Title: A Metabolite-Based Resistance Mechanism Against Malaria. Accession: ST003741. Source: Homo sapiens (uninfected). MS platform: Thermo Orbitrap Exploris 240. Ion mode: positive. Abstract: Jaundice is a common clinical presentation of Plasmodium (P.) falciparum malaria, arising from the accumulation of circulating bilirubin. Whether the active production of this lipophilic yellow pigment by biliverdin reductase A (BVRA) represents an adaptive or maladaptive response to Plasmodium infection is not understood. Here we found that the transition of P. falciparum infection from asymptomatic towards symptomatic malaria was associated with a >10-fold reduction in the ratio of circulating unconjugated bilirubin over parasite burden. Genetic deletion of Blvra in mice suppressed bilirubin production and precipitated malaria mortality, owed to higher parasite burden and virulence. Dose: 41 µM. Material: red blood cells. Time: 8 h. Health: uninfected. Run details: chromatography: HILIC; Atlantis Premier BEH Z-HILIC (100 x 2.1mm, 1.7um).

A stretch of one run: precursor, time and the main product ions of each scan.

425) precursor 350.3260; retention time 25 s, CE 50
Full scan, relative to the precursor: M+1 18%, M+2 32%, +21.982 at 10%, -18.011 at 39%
msms <- data.frame(productMz = c(70.018, 76.008, 93.788, 135.554, 303.861),
  rel_int = c(850, 810, 999, 860, 987))

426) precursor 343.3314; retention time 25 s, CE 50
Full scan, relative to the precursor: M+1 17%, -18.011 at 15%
msms <- data.frame(productMz = c(50.810, 90.913),
  rel_int = c(999, 959))

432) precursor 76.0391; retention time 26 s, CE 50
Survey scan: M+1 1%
msms <- data.frame(productMz = c(68.961, 73.384, 76.039),
  rel_int = c(344, 429, 999))

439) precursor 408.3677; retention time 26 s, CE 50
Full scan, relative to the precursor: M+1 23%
msms <- data.frame(productMz = c(77.952, 151.454, 162.138, 168.376, 187.318, 291.947),
  rel_int = c(922, 999, 963, 860, 980, 943))

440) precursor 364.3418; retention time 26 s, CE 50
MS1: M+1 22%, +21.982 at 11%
msms <- data.frame(productMz = c(94.818, 137.968, 214.185),
  rel_int = c(999, 880, 936))

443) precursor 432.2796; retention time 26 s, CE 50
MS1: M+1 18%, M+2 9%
msms <- data.frame(productMz = c(71.950, 89.060, 117.160, 265.766, 415.165),
  rel_int = c(765, 999, 799, 793, 771))

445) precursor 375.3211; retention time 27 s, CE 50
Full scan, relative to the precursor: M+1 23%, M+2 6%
msms <- data.frame(productMz = c(109.027, 198.052, 312.187),
  rel_int = c(924, 957, 999))

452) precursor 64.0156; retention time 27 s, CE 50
msms <- data.frame(productMz = c(42.314, 42.907, 47.827, 53.329),
  rel_int = c(999, 951, 903, 902))

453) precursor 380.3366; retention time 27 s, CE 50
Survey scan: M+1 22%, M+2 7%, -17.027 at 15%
msms <- data.frame(productMz = c(50.468, 51.023, 52.768, 57.981, 60.945, 86.365, 126.557, 127.176),
  rel_int = c(946, 865, 814, 868, 834, 746, 999, 863))

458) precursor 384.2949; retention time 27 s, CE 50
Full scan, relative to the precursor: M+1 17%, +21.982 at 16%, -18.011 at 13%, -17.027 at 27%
msms <- data.frame(productMz = c(111.569, 192.475),
  rel_int = c(999, 942))

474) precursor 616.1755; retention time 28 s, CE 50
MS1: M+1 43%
msms <- data.frame(productMz = c(497.145, 498.150, 557.166, 568.155, 616.183),
  rel_int = c(638, 824, 697, 330, 999))

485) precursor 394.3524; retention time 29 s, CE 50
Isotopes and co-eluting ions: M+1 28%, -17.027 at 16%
msms <- data.frame(productMz = c(89.060, 249.990, 323.257),
  rel_int = c(466, 343, 999))

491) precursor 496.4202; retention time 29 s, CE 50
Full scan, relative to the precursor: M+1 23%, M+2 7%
msms <- data.frame(productMz = c(58.413, 63.278, 73.358, 76.447, 78.552, 89.060, 95.658, 346.226),
  rel_int = c(815, 891, 735, 795, 787, 999, 789, 792))

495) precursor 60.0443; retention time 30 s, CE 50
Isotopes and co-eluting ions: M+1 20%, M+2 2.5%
msms <- data.frame(productMz = c(43.018, 60.044),
  rel_int = c(326, 999))

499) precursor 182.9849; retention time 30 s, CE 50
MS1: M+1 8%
msms <- data.frame(productMz = c(43.551, 56.943, 59.193, 73.394, 73.399, 88.797, 95.339, 113.963, 124.891),
  rel_int = c(378, 528, 462, 400, 429, 480, 416, 999, 458))

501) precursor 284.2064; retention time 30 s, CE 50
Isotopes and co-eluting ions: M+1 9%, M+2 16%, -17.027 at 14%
msms <- data.frame(productMz = c(118.956, 178.724, 267.500),
  rel_int = c(942, 999, 979))

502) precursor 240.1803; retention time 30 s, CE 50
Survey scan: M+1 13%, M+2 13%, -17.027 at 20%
msms <- data.frame(productMz = c(55.130, 55.204, 70.052, 70.506, 79.787, 80.135, 83.405, 125.840, 128.821),
  rel_int = c(999, 898, 940, 978, 916, 925, 979, 944, 898))

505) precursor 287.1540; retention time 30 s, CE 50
msms <- data.frame(productMz = c(81.070, 97.005, 136.000, 177.068, 180.081, 240.750),
  rel_int = c(325, 498, 200, 837, 999, 162))

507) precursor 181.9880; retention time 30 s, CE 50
msms <- data.frame(productMz = c(58.226, 70.810, 138.111, 157.624),
  rel_int = c(999, 856, 748, 897))

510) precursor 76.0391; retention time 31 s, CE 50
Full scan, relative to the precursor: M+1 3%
msms <- data.frame(productMz = c(50.233, 53.634, 64.610, 74.030, 76.039),
  rel_int = c(399, 403, 349, 305, 999))

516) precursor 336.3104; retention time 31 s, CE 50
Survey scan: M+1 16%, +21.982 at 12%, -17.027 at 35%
msms <- data.frame(productMz = c(51.044, 60.214, 61.319, 111.936, 178.409, 215.304),
  rel_int = c(767, 859, 908, 808, 810, 999))

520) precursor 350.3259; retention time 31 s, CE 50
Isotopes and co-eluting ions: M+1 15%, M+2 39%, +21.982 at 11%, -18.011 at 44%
msms <- data.frame(productMz = c(72.651, 180.766),
  rel_int = c(932, 999))

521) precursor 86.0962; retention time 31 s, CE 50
msms <- data.frame(productMz = c(71.407, 86.096),
  rel_int = c(341, 999))

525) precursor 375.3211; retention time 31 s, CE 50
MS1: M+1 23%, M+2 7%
msms <- data.frame(productMz = c(52.402, 55.084, 63.657, 64.562, 74.000, 86.713, 208.839),
  rel_int = c(981, 907, 894, 922, 999, 996, 895))

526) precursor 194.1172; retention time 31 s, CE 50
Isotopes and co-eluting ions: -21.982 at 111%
msms <- data.frame(productMz = c(52.928, 53.904, 107.050, 135.044, 194.118),
  rel_int = c(166, 190, 353, 999, 942))

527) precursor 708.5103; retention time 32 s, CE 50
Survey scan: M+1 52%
msms <- data.frame(productMz = c(251.047, 327.077, 383.140, 439.203, 495.267, 551.328, 572.560, 600.083, 607.393, 663.453),
  rel_int = c(179, 782, 749, 622, 893, 999, 115, 102, 500, 123))

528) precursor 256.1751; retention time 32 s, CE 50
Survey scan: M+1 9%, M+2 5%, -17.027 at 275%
msms <- data.frame(productMz = c(125.892),
  rel_int = c(999))

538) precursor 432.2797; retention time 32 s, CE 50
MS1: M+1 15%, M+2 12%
msms <- data.frame(productMz = c(62.374, 85.207, 85.589, 88.015, 230.117, 289.562, 302.468),
  rel_int = c(815, 834, 909, 977, 999, 882, 935))

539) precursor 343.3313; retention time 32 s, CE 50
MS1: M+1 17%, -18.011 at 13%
msms <- data.frame(productMz = c(50.088, 56.202, 83.671, 84.812, 94.935, 130.096, 130.535),
  rel_int = c(924, 933, 999, 902, 876, 953, 952))

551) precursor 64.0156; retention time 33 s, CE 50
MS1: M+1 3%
msms <- data.frame(productMz = c(40.366, 42.057, 42.488, 46.418, 46.446, 48.206, 54.146, 55.488, 59.166, 59.971),
  rel_int = c(924, 999, 889, 878, 887, 954, 915, 888, 897, 899))

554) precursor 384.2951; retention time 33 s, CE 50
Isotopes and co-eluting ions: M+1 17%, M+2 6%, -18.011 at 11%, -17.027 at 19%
msms <- data.frame(productMz = c(53.136, 54.227, 55.556, 59.049, 64.422, 131.959, 217.738, 219.219),
  rel_int = c(734, 887, 842, 999, 855, 720, 778, 773))

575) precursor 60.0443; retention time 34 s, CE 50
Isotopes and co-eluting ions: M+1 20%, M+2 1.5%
msms <- data.frame(productMz = c(43.018, 60.044),
  rel_int = c(353, 999))

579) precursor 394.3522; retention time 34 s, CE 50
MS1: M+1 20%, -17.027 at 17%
msms <- data.frame(productMz = c(55.338, 117.112, 323.258, 394.349),
  rel_int = c(338, 339, 903, 999))

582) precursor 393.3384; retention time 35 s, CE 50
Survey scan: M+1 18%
msms <- data.frame(productMz = c(50.065, 251.167, 280.863, 322.253),
  rel_int = c(144, 197, 153, 999))

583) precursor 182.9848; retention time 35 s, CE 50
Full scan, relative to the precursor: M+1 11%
msms <- data.frame(productMz = c(50.008, 61.917, 95.020, 113.964),
  rel_int = c(803, 808, 882, 999))

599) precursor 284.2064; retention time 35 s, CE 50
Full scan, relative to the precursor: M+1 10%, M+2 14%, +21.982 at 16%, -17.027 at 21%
msms <- data.frame(productMz = c(56.678, 146.954, 157.165, 183.479, 203.558),
  rel_int = c(702, 999, 765, 868, 712))

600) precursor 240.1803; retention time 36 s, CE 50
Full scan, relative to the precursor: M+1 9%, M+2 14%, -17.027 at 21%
msms <- data.frame(productMz = c(50.476, 52.754, 65.862, 78.842, 94.824, 132.746, 135.831, 236.219),
  rel_int = c(881, 863, 904, 999, 873, 968, 940, 942))

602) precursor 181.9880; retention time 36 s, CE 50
msms <- data.frame(productMz = c(42.066, 51.954, 54.819, 135.469),
  rel_int = c(992, 859, 962, 999))

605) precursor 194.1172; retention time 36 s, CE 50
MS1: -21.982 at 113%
msms <- data.frame(productMz = c(58.065, 107.049, 135.044, 194.117),
  rel_int = c(416, 217, 970, 999))

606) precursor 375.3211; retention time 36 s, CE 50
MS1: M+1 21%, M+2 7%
msms <- data.frame(productMz = c(137.979, 152.068, 160.038, 161.192, 191.017, 209.883, 231.182, 351.360),
  rel_int = c(903, 733, 728, 779, 814, 899, 851, 999))

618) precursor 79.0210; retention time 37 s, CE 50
msms <- data.frame(productMz = c(70.453, 79.021),
  rel_int = c(212, 999))

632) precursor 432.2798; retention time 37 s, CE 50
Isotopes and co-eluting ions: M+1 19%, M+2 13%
msms <- data.frame(productMz = c(65.028, 67.926, 121.884, 131.054, 172.814, 336.755),
  rel_int = c(893, 865, 874, 897, 999, 863))

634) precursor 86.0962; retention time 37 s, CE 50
msms <- data.frame(productMz = c(82.551, 86.097),
  rel_int = c(304, 999))

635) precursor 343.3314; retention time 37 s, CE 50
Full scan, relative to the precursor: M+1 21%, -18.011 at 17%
msms <- data.frame(productMz = c(57.164, 81.823, 84.416, 88.400, 88.931, 105.283, 199.310),
  rel_int = c(949, 960, 858, 856, 918, 999, 917))

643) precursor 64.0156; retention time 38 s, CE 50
msms <- data.frame(productMz = c(49.667, 49.746),
  rel_int = c(976, 999))

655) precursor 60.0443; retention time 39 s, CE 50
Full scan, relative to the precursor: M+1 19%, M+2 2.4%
msms <- data.frame(productMz = c(43.018, 60.044),
  rel_int = c(327, 999))

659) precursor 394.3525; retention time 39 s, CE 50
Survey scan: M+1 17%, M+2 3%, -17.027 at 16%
msms <- data.frame(productMz = c(62.971, 86.110, 177.023, 323.256, 394.349),
  rel_int = c(412, 396, 427, 829, 999))

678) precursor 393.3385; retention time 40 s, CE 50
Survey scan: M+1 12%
msms <- data.frame(productMz = c(63.938, 75.951, 218.888, 251.167, 322.252, 350.324),
  rel_int = c(119, 147, 124, 237, 999, 134))

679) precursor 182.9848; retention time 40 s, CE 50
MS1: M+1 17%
msms <- data.frame(productMz = c(66.222, 88.068, 98.662, 117.208),
  rel_int = c(926, 999, 782, 706))

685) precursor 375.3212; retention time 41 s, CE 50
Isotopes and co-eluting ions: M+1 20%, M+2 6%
msms <- data.frame(productMz = c(53.049, 69.275, 80.041, 345.018),
  rel_int = c(903, 860, 985, 999))

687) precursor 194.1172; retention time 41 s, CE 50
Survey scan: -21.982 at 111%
msms <- data.frame(productMz = c(58.065, 59.078, 135.044, 194.118),
  rel_int = c(293, 183, 999, 647))

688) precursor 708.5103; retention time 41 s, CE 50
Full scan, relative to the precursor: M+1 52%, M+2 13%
msms <- data.frame(productMz = c(251.046, 327.078, 383.140, 401.358, 422.683, 433.878, 439.205, 495.266, 551.329, 607.391),
  rel_int = c(163, 918, 792, 72, 77, 63, 736, 999, 925, 400))

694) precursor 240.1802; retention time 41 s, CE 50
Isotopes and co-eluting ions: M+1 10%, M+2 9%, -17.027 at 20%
msms <- data.frame(productMz = c(66.556, 85.136, 89.059, 98.418, 114.265, 189.001),
  rel_int = c(533, 542, 999, 566, 630, 574))

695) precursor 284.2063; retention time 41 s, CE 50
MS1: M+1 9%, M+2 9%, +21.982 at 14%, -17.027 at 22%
msms <- data.frame(productMz = c(54.983, 59.911, 66.972, 67.032, 76.992, 79.959, 94.079, 103.935, 241.734, 272.072),
  rel_int = c(874, 816, 999, 803, 779, 786, 802, 951, 952, 883))

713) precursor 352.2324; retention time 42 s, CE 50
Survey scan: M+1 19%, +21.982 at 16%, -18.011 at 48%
msms <- data.frame(productMz = c(56.582, 63.394, 69.266, 75.160, 85.048, 97.786, 99.320, 117.022, 213.663, 255.741),
  rel_int = c(840, 782, 901, 943, 805, 814, 843, 999, 937, 863))

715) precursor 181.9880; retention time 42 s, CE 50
msms <- data.frame(productMz = c(48.647, 52.650, 56.976, 58.489, 62.123, 90.305, 171.937),
  rel_int = c(914, 840, 953, 827, 999, 958, 926))

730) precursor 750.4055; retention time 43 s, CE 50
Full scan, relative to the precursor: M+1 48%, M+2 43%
msms <- data.frame(productMz = c(147.117, 219.094, 331.147, 471.155, 487.182, 637.283, 693.348, 709.379, 734.369, 750.410),
  rel_int = c(48, 120, 104, 108, 109, 53, 280, 999, 59, 288))

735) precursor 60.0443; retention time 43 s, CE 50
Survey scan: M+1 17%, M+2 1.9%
msms <- data.frame(productMz = c(43.018, 60.044),
  rel_int = c(356, 999))

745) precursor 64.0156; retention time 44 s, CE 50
msms <- data.frame(productMz = c(55.068),
  rel_int = c(999))

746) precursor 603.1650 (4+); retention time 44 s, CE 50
msms <- data.frame(productMz = c(208.238, 587.494, 2187.706),
  rel_int = c(814, 925, 999))

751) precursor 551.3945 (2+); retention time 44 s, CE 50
msms <- data.frame(productMz = c(133.086, 171.346, 198.122, 327.079, 394.528, 439.208, 495.266),
  rel_int = c(999, 271, 290, 524, 289, 360, 440))

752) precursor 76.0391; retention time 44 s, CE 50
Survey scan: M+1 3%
msms <- data.frame(productMz = c(41.541, 76.039),
  rel_int = c(380, 999))

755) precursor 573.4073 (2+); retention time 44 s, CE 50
msms <- data.frame(productMz = c(133.086, 134.333, 134.578, 159.713, 177.112, 316.264),
  rel_int = c(999, 206, 226, 216, 361, 209))

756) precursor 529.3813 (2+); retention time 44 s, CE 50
msms <- data.frame(productMz = c(133.086, 133.768, 174.973, 240.737, 334.629, 381.083, 519.451, 612.046),
  rel_int = c(999, 305, 319, 314, 301, 286, 273, 334))

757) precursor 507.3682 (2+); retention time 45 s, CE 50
msms <- data.frame(productMz = c(133.086, 158.296, 177.113, 350.460, 431.786, 476.660),
  rel_int = c(999, 198, 336, 198, 196, 201))

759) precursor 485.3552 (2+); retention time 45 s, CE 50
msms <- data.frame(productMz = c(107.086, 119.085, 133.086, 135.081, 204.179, 296.633, 359.567, 440.216),
  rel_int = c(69, 999, 152, 44, 44, 45, 47, 75))

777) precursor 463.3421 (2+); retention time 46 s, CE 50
msms <- data.frame(productMz = c(107.085, 108.089, 119.086, 120.088, 121.093, 133.086, 135.080, 168.049, 179.648, 228.425),
  rel_int = c(235, 178, 999, 808, 193, 336, 214, 169, 168, 164))

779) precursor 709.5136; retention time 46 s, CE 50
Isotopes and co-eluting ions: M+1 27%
msms <- data.frame(productMz = c(89.060, 327.078, 383.141, 439.205, 440.207, 495.267, 496.270, 551.331, 552.333, 608.390),
  rel_int = c(457, 733, 317, 299, 443, 405, 999, 288, 765, 449))

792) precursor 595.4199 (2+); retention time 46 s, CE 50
msms <- data.frame(productMz = c(133.086, 172.154, 209.547, 579.044, 615.686, 967.768),
  rel_int = c(999, 428, 432, 439, 467, 542))

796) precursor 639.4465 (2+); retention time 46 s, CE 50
msms <- data.frame(productMz = c(133.086, 146.694, 161.653, 220.179, 228.431, 234.023, 270.305, 279.129, 338.046),
  rel_int = c(999, 762, 722, 787, 958, 665, 724, 823, 720))

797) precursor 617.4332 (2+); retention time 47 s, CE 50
msms <- data.frame(productMz = c(133.086, 175.699, 228.423, 295.802, 816.129),
  rel_int = c(999, 503, 613, 500, 564))

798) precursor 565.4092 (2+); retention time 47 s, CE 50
msms <- data.frame(productMz = c(133.086, 649.865),
  rel_int = c(999, 773))

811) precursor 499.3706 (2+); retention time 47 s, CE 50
msms <- data.frame(productMz = c(175.261, 363.147),
  rel_int = c(928, 999))

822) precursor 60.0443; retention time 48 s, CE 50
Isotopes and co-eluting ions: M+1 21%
msms <- data.frame(productMz = c(43.018, 60.044),
  rel_int = c(362, 999))

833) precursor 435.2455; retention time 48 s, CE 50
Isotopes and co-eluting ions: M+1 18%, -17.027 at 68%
msms <- data.frame(productMz = c(60.047, 62.521, 74.608, 94.690, 108.650, 119.086, 129.838),
  rel_int = c(768, 779, 889, 749, 819, 999, 759))

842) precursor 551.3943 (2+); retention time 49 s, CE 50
msms <- data.frame(productMz = c(133.086, 660.106),
  rel_int = c(999, 530))

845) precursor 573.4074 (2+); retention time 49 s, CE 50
msms <- data.frame(productMz = c(133.087, 368.865, 401.011, 863.684, 867.810),
  rel_int = c(952, 954, 971, 999, 858))

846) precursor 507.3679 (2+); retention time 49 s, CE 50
msms <- data.frame(productMz = c(133.086, 185.012, 201.742, 234.010, 253.942, 457.157),
  rel_int = c(789, 838, 702, 928, 737, 999))

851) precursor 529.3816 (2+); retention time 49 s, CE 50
msms <- data.frame(productMz = c(114.066, 133.087, 140.338, 163.411, 399.444, 501.379, 605.363),
  rel_int = c(999, 859, 782, 596, 620, 587, 599))

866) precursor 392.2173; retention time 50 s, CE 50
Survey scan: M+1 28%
msms <- data.frame(productMz = c(51.800, 53.405, 61.930, 74.939, 152.628, 218.498, 295.276),
  rel_int = c(902, 835, 746, 731, 999, 829, 841))

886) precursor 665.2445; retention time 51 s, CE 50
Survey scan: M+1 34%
msms <- data.frame(productMz = c(89.060, 187.086, 188.070, 315.097, 315.138),
  rel_int = c(551, 612, 730, 999, 598))

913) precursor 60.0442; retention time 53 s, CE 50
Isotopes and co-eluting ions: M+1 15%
msms <- data.frame(productMz = c(43.018, 60.044),
  rel_int = c(358, 999))

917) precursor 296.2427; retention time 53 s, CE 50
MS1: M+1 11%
msms <- data.frame(productMz = c(59.049, 94.899, 133.065, 247.007),
  rel_int = c(999, 180, 177, 193))

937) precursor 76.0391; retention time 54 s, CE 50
msms <- data.frame(productMz = c(44.019, 76.039),
  rel_int = c(377, 999))

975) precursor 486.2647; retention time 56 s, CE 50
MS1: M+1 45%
msms <- data.frame(productMz = c(61.905, 70.623, 93.988, 119.086, 173.393),
  rel_int = c(124, 126, 142, 999, 154))

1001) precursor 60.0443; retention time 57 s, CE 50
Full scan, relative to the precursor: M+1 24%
msms <- data.frame(productMz = c(42.034, 43.018, 60.044),
  rel_int = c(17, 360, 999))

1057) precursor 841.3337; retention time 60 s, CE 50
msms <- data.frame(productMz = c(592.484, 654.359, 691.369, 767.439, 768.430, 813.434),
  rel_int = c(437, 999, 456, 694, 514, 546))

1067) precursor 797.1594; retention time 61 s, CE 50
msms <- data.frame(productMz = c(431.248, 654.359, 718.520, 767.451, 768.457, 791.184),
  rel_int = c(650, 891, 660, 999, 895, 626))

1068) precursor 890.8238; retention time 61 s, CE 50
msms <- data.frame(productMz = c(538.220, 627.343, 654.366, 767.434, 820.483, 878.478, 883.836),
  rel_int = c(486, 491, 701, 999, 880, 763, 887))

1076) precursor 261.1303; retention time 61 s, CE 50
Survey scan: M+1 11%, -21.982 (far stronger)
msms <- data.frame(productMz = c(130.066, 158.060, 219.972, 241.167, 243.105, 261.132),
  rel_int = c(85, 114, 45, 50, 58, 999))

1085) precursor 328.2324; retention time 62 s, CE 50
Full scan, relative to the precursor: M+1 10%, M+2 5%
msms <- data.frame(productMz = c(54.324, 61.069, 65.960, 90.193, 100.255, 314.811),
  rel_int = c(855, 999, 817, 879, 945, 867))

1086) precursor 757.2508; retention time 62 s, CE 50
msms <- data.frame(productMz = c(470.007, 484.728),
  rel_int = c(999, 928))

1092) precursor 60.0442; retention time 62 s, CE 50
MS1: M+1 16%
msms <- data.frame(productMz = c(42.034, 43.018, 60.044),
  rel_int = c(19, 361, 999))

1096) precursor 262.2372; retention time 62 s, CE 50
msms <- data.frame(productMz = c(104.384, 185.968),
  rel_int = c(999, 797))

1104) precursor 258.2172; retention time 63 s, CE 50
msms <- data.frame(productMz = c(51.471, 54.172, 202.788),
  rel_int = c(919, 986, 999))

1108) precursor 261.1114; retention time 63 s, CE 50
msms <- data.frame(productMz = c(111.026, 130.065, 158.061),
  rel_int = c(669, 999, 774))

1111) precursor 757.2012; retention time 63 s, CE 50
msms <- data.frame(productMz = c(401.737, 453.072, 464.953, 506.535, 523.951, 544.431, 570.803, 575.251, 648.776, 745.191),
  rel_int = c(817, 999, 817, 884, 790, 785, 762, 855, 826, 842))

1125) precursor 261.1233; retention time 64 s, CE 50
msms <- data.frame(productMz = c(85.028, 89.862, 130.065, 158.060),
  rel_int = c(822, 707, 913, 999))

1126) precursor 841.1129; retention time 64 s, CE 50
msms <- data.frame(productMz = c(1024.587, 1382.657, 1604.931, 1956.733),
  rel_int = c(744, 900, 935, 999))

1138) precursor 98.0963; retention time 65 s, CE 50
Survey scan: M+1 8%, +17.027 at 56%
msms <- data.frame(productMz = c(57.070),
  rel_int = c(999))
